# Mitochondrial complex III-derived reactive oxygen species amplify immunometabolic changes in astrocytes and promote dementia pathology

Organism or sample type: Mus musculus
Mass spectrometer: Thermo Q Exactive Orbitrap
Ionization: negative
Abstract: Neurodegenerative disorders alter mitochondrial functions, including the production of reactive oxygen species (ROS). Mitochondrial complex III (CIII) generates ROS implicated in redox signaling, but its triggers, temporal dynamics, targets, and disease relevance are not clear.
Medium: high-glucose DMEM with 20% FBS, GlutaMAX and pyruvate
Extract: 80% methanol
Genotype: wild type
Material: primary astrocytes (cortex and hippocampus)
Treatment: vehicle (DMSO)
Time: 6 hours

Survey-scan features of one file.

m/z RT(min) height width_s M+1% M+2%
197.986 11.56 1.5e5 12 - -
220.028 11.56 1.4e5 12 - -
257.078 11.56 1.2e5 11 - -
307.114 11.56 9.3e4 11 - -
215.997 11.56 9.1e4 13 - -
302.099 11.56 7.2e4 12 - -
275.088 11.56 6.0e4 10 - -
345.070 11.56 5.7e4 11 - -
128.030 11.56 5.6e4 20 - -
87.045 11.56 4.5e4 30 - -
248.023 11.56 4.3e4 10 - -
223.024 11.56 3.8e4 8 - -
136.015 11.56 3.4e4 13 - -
343.099 11.58 2.0e5 8 - -
132.025 11.58 1.8e5 5 - -
161.058 11.58 1.2e5 8 - -
343.127 11.58 9.6e4 12 - -
334.026 11.58 9.5e4 8 - -
156.001 11.58 9.3e4 80 - -
132.022 11.58 7.8e4 16 - -
264.035 11.58 6.1e4 6 - -
866.351 11.58 5.8e4 12 - -
547.120 11.58 5.7e4 11 - -
113.061 11.58 4.7e4 61 - -
119.025 11.58 4.4e4 23 - -
469.110 11.58 4.0e4 7 - -
112.052 11.58 3.4e4 28 - -
343.112 11.60 2.0e5 8 - -
258.038 11.60 2.0e5 11 - -
365.081 11.60 1.7e5 8 - -
280.020 11.60 1.4e5 11 - -
365.093 11.60 1.3e5 8 - -
218.020 11.60 1.2e5 11 - -
259.057 11.60 8.1e4 12 - -
241.976 11.60 6.9e4 10 - -
489.113 11.60 6.8e4 13 - -
511.109 11.60 3.6e4 10 - -
176.035 11.60 3.5e4 48 - -
301.065 11.62 3.2e5 11 - -
272.054 11.62 2.8e5 11 - -
144.066 11.62 1.3e5 58 - -
235.953 11.62 6.9e4 26 - -
82.041 11.62 5.8e4 79 - -
461.082 11.62 5.6e4 13 - -
215.067 11.62 4.6e4 20 - -
487.099 11.62 4.0e4 7 - -
172.061 11.62 3.2e4 36 - -
220.017 11.62 3.2e4 11 - -
201.040 11.62 2.9e4 13 - -
132.025 11.64 3.7e5 7 - -
132.034 11.64 3.1e5 15 - -
301.052 11.64 1.5e5 12 24 -
294.036 11.64 8.2e4 9 - -
132.038 11.64 7.1e4 17 - -
151.051 11.64 6.1e4 68 - -
153.019 11.64 5.0e4 23 - -
402.125 11.64 4.6e4 5 - -
427.060 11.64 4.5e4 13 - -
429.058 11.64 4.4e4 9 - -
449.042 11.64 4.2e4 15 - -
323.047 11.64 4.1e4 11 - -
302.002 11.64 4.0e4 10 - -
530.171 11.64 3.5e4 10 - -
163.040 11.64 3.3e4 19 - -
280.007 11.64 3.3e4 7 - -
866.852 11.64 3.2e4 10 - -
127.076 11.64 2.9e4 11 - -
266.004 11.66 2.0e5 20 - -
315.095 11.66 6.0e4 11 - -
191.986 11.66 4.3e4 12 - -
323.035 11.66 4.2e4 12 - -
440.050 11.66 4.1e4 7 - -
324.055 11.66 3.6e4 15 - -
150.002 11.66 3.2e4 13 - -
272.883 11.68 2.1e5 23 - -
231.955 11.68 1.6e5 11 - -
305.995 11.68 1.6e5 12 - -
251.989 11.68 1.4e5 12 - -
99.045 11.68 1.1e5 32 - -
383.972 11.68 6.9e4 11 - -
217.008 11.68 5.7e4 11 - -
241.012 11.68 5.4e4 13 - -
273.883 11.68 4.7e4 21 - -
230.007 11.68 3.8e4 11 - -
216.013 11.68 3.5e4 27 - -
120.020 11.68 3.4e4 16 - -
188.962 11.70 2.6e5 16 - -
287.037 11.70 1.8e5 10 18 -
266.940 11.70 1.7e5 13 - -
143.976 11.70 1.3e5 9 - -
210.910 11.70 1.0e5 13 - -
71.014 11.70 8.8e4 38 - -
156.998 11.70 5.9e4 81 - -
265.992 11.70 5.1e4 15 - -
271.105 11.70 3.8e4 12 - -
180.066 11.70 3.0e4 12 - -
418.068 11.70 2.8e4 11 - -
78.959 11.72 2.3e5 17 - -
274.104 11.72 2.1e5 16 - -
154.012 11.72 1.3e5 12 - -
189.989 11.72 1.2e5 13 - -
132.070 11.72 9.3e4 13 - -
115.921 11.72 6.7e4 15 - -
201.035 11.72 2.8e4 9 - -
214.021 11.74 3.1e5 12 - -
217.083 11.74 1.1e5 17 - -
214.033 11.74 1.0e5 13 - -
236.015 11.74 7.4e4 11 - -
309.019 11.74 7.0e4 10 - -
189.976 11.74 5.2e4 12 - -
99.006 11.76 1.8e5 73 - -
243.062 11.76 1.1e5 12 - -
428.056 11.76 8.3e4 9 - -
213.017 11.76 4.1e4 17 - -
181.071 11.76 3.5e4 20 - -
195.906 11.78 2.7e5 39 - -
145.051 11.78 2.3e5 82 - -
248.077 11.78 1.2e5 12 - -
246.062 11.78 9.0e4 13 - -
192.911 11.78 8.8e4 23 - -
317.059 11.78 6.3e4 11 - -
580.121 11.78 5.7e4 13 - -
192.988 11.78 5.6e4 13 - -
317.047 11.78 5.1e4 5 - -
392.996 11.78 4.0e4 10 - -
378.026 11.78 3.8e4 6 - -
251.976 11.78 3.8e4 12 - -
328.924 11.78 3.8e4 17 - -
150.056 11.78 3.7e4 12 - -
185.056 11.80 1.7e5 16 - -
296.023 11.80 8.4e4 15 - -
273.026 11.80 6.3e4 9 - -
406.902 11.80 5.3e4 22 - -
112.922 11.80 3.8e4 18 - -
469.131 11.80 3.7e4 11 - -
150.019 11.80 3.4e4 17 - -
302.037 11.80 3.3e4 9 - -
166.054 11.80 2.9e4 27 - -
172.958 11.82 2.1e5 46 - -
355.041 11.82 1.1e5 10 - -
157.050 11.82 1.1e5 41 - -
172.830 11.82 1.1e5 11 - -
236.992 11.82 9.9e4 67 - -
355.028 11.82 7.7e4 7 - -
114.936 11.82 6.4e4 34 - -
225.049 11.82 5.8e4 9 - -
131.071 11.82 4.8e4 50 - -
372.963 11.82 4.8e4 11 - -
139.007 11.82 4.4e4 57 - -
343.036 11.82 4.1e4 25 - -
388.066 11.82 3.9e4 21 - -
80.917 11.82 3.8e4 11 - -
137.003 11.82 3.7e4 21 - -
173.957 11.82 2.8e4 9 - -
819.592 11.82 2.8e4 23 - -
300.048 11.84 3.2e5 25 - -
265.018 11.84 2.4e5 16 - -
175.047 11.84 2.3e5 13 - -
170.833 11.84 1.6e5 13 - -
132.041 11.84 1.5e5 13 - -
168.836 11.84 1.2e5 12 - -
196.903 11.84 8.5e4 33 - -
209.934 11.84 8.4e4 16 - -
136.040 11.84 7.9e4 83 - -
223.020 11.84 6.8e4 16 - -
330.997 11.84 6.7e4 9 - -
436.038 11.84 6.2e4 9 - -
118.969 11.84 6.0e4 15 - -
326.034 11.84 4.4e4 5 - -
210.932 11.86 3.6e5 15 - -
343.991 11.86 2.3e5 20 17 -
258.982 11.86 1.3e5 18 - -
244.031 11.86 1.2e5 9 - -
170.997 11.86 1.1e5 52 - -
184.022 11.86 9.7e4 12 - -
342.995 11.86 7.4e4 16 - -
179.067 11.86 7.0e4 7 - -
284.098 11.86 6.9e4 13 - -
285.026 11.86 6.4e4 21 - -
365.031 11.86 5.7e4 16 - -
211.931 11.86 4.7e4 12 - -
219.999 11.86 4.1e4 7 - -
149.061 11.86 3.8e4 24 - -
215.056 11.86 3.6e4 10 - -
178.993 11.86 3.6e4 13 - -
232.979 11.86 3.6e4 18 - -
208.028 11.86 3.5e4 6 - -
121.040 11.86 3.5e4 31 - -
125.024 11.88 2.0e5 90 - -
321.067 11.88 1.8e5 15 29 -
293.010 11.88 1.4e5 12 - -
382.100 11.88 1.0e5 11 - -
96.009 11.88 8.2e4 87 - -
818.590 11.88 6.4e4 64 - -
391.021 11.88 5.8e4 55 - -
169.062 11.88 5.0e4 49 - -
291.027 11.88 4.9e4 54 - -
78.919 11.88 4.5e4 16 - -
227.202 11.88 4.4e4 61 - -
102.028 11.88 4.4e4 32 - -
205.052 11.88 3.5e4 9 - -
349.093 11.90 2.9e5 12 - -
194.046 11.90 2.3e5 13 - -
291.048 11.90 2.2e5 17 - -
200.056 11.90 1.7e5 15 - -
117.929 11.90 1.2e5 22 - -
204.051 11.90 1.1e5 13 - -
217.018 11.90 8.9e4 11 - -
325.041 11.90 8.4e4 10 - -
101.061 11.90 5.9e4 64 - -
295.007 11.90 5.2e4 11 - -
257.979 11.90 5.1e4 7 - -
286.912 11.90 4.9e4 13 - -
163.037 11.90 4.7e4 6 - -
295.031 11.90 4.5e4 9 - -
417.187 11.90 4.0e4 7 - -
161.036 11.90 3.4e4 28 - -
281.030 11.92 3.5e5 10 - -
308.098 11.92 2.2e5 13 - -
277.033 11.92 2.1e5 17 - -
191.056 11.92 1.1e5 61 - -
199.967 11.92 7.1e4 11 - -
127.040 11.92 7.1e4 57 - -
157.014 11.92 6.7e4 26 - -
217.021 11.92 6.2e4 12 - -
323.078 11.92 5.9e4 7 - -
162.035 11.92 5.8e4 10 - -
165.055 11.92 5.5e4 73 - -
274.141 11.92 5.0e4 13 - -
114.002 11.92 4.9e4 32 - -
297.106 11.92 4.8e4 11 - -
298.114 11.92 4.5e4 13 - -
221.012 11.92 4.2e4 13 - -
359.119 11.92 3.4e4 7 - -
282.023 11.94 2.8e5 11 - -
215.043 11.94 2.4e5 13 - -
334.007 11.94 2.0e5 9 - -
215.041 11.94 1.8e5 12 - -
175.061 11.94 1.5e5 15 - -
260.980 11.94 1.3e5 18 - -
270.101 11.94 1.1e5 77 - -
142.020 11.94 1.1e5 77 - -
259.970 11.94 1.0e5 10 - -
203.029 11.94 1.0e5 76 - -
304.018 11.94 9.1e4 11 - -
304.005 11.94 8.3e4 12 - -
276.986 11.94 6.1e4 12 - -
162.031 11.94 5.4e4 18 - -
284.021 11.94 4.8e4 10 - -
177.982 11.94 4.3e4 16 - -
155.071 11.94 4.0e4 40 - -
128.018 11.94 3.3e4 18 - -
312.025 11.96 2.6e5 9 - -
175.025 11.96 2.3e5 10 - -
303.012 11.96 2.1e5 9 - -
197.970 11.96 1.8e5 12 - -
253.009 11.96 1.8e5 10 - -
334.054 11.96 1.7e5 15 - -
176.056 11.96 1.7e5 17 - -
237.988 11.96 1.6e5 12 - -
252.997 11.96 1.2e5 11 - -
139.015 11.96 1.2e5 103 - -
187.010 11.96 1.1e5 76 - -
179.045 11.96 7.0e4 15 - -
363.021 11.96 5.9e4 9 - -
313.018 11.96 5.6e4 10 - -
248.023 11.96 5.3e4 15 - -
257.114 11.96 5.2e4 9 - -
228.965 11.96 4.8e4 11 - -
364.026 11.96 4.5e4 7 - -
130.014 11.96 4.5e4 38 - -
150.056 11.96 4.4e4 26 - -
445.051 11.96 4.1e4 17 - -
154.026 11.96 4.0e4 26 - -
165.067 11.96 4.0e4 15 - -
394.015 11.96 3.8e4 5 - -
256.236 11.96 3.8e4 37 - -
469.077 11.96 3.7e4 9 - -
101.035 11.96 3.4e4 21 - -
163.015 11.96 3.2e4 11 - -
282.033 11.98 2.7e5 18 - -
266.088 11.98 2.2e5 12 - -
547.168 11.98 6.6e4 11 - -
304.044 11.98 6.0e4 15 - -
189.040 11.98 4.7e4 23 - -
365.001 11.98 4.2e4 6 - -
217.003 11.98 4.2e4 38 - -
142.016 11.98 4.0e4 11 - -
132.868 11.98 3.5e4 20 - -
325.125 11.98 3.1e4 10 - -
265.083 12.00 1.7e5 12 - -
174.047 12.00 1.2e5 12 - -
240.063 12.00 8.9e4 11 - -
80.917 12.00 3.8e4 11 - -
199.007 12.00 3.4e4 9 - -
351.069 12.02 2.8e5 12 - -
156.912 12.02 2.5e5 25 - -
221.024 12.02 2.0e5 81 - -
360.010 12.02 1.9e5 22 - -
162.023 12.02 1.4e5 11 - -
175.038 12.02 1.0e5 11 - -
478.090 12.02 9.8e4 13 - -
260.088 12.02 9.7e4 17 - -
445.082 12.02 7.2e4 16 - -
885.548 12.02 7.2e4 31 - -
121.031 12.02 6.8e4 86 - -
438.984 12.02 6.8e4 22 - -
295.966 12.02 4.9e4 10 - -
447.138 12.02 4.9e4 10 - -
137.003 12.02 3.8e4 18 - -
172.098 12.02 3.7e4 38 - -
273.883 12.02 3.6e4 17 - -
150.002 12.02 2.8e4 7 - -
326.961 12.05 3.2e5 10 - -
212.962 12.05 3.0e5 11 - -
217.989 12.05 1.9e5 12 - -
171.041 12.05 1.8e5 11 - -
412.074 12.05 1.8e5 9 - -
270.931 12.05 1.7e5 13 - -
373.029 12.05 1.5e5 10 - -
261.038 12.05 1.0e5 9 - -
189.052 12.05 8.8e4 9 - -
268.983 12.05 7.8e4 16 - -
88.988 12.05 7.5e4 26 - -
276.039 12.05 7.1e4 22 - -
359.055 12.05 7.1e4 10 - -
373.016 12.05 7.1e4 9 - -
154.015 12.05 6.8e4 45 - -
228.027 12.05 6.3e4 16 - -
230.973 12.05 5.7e4 10 - -
393.074 12.05 5.3e4 6 - -
182.013 12.05 4.5e4 10 - -
168.030 12.05 4.4e4 33 - -
344.971 12.05 4.2e4 10 - -
788.543 12.05 3.9e4 23 - -
172.061 12.05 2.9e4 21 - -
343.020 12.07 2.5e5 11 - -
253.050 12.07 2.4e5 11 - -
351.047 12.07 2.1e5 12 - -
156.030 12.07 2.1e5 20 - -
346.054 12.07 1.7e5 10 - -
219.978 12.07 1.3e5 11 - -
193.035 12.07 1.2e5 46 - -
374.022 12.07 7.1e4 16 - -
404.024 12.07 6.6e4 7 - -
310.071 12.07 6.1e4 9 - -
267.988 12.07 5.9e4 12 - -
80.975 12.07 5.9e4 11 - -
311.976 12.07 5.3e4 10 - -
285.018 12.07 4.7e4 6 - -
405.091 12.07 4.5e4 5 - -
338.066 12.07 3.9e4 18 - -
273.966 12.07 3.6e4 9 - -
321.087 12.07 3.0e4 9 - -
382.042 12.09 2.6e5 10 - -
174.034 12.09 1.7e5 10 - -
210.017 12.09 1.4e5 6 - -
158.952 12.09 8.0e4 9 - -
313.044 12.09 7.7e4 10 - -
250.973 12.09 5.9e4 9 - -
584.064 12.09 5.1e4 9 - -
102.970 12.09 4.1e4 5 - -
144.012 12.09 3.9e4 10 - -
103.004 12.09 3.7e4 7 - -
292.019 12.11 3.2e5 13 12 14
288.006 12.11 3.0e5 11 - -
562.083 12.11 9.5e4 10 - -
517.112 12.11 9.1e4 13 - -
508.012 12.11 8.6e4 21 - -
87.045 12.11 5.8e4 20 - -
773.119 12.11 5.1e4 6 - -
593.078 12.11 5.1e4 7 - -
352.996 12.11 4.8e4 10 - -
499.041 12.11 4.2e4 7 - -
481.030 12.11 4.0e4 10 - -
432.095 12.11 3.7e4 7 - -
138.056 12.11 3.4e4 15 - -
319.037 12.11 3.1e4 6 - -
178.960 12.11 2.9e4 10 - -
443.046 12.13 3.7e5 11 11 -
289.995 12.13 2.2e5 10 - -
211.025 12.13 1.9e5 10 - -
654.083 12.13 1.7e5 10 - -
259.022 12.13 1.6e5 11 - -
443.033 12.13 1.2e5 11 - -
309.954 12.13 1.1e5 9 - -
865.114 12.13 1.1e5 7 - -
274.008 12.13 6.9e4 13 - -
501.030 12.13 6.3e4 6 - -
201.017 12.13 4.8e4 7 - -
247.984 12.13 4.7e4 10 - -
425.023 12.13 4.6e4 7 - -
143.054 12.13 3.9e4 11 - -
541.022 12.13 3.7e4 12 - -
329.975 12.13 3.6e4 16 - -
676.060 12.13 3.5e4 7 - -
887.093 12.13 3.4e4 7 - -
337.000 12.13 2.9e4 9 - -
179.014 12.15 1.7e5 77 - -
843.135 12.15 1.4e5 7 - -
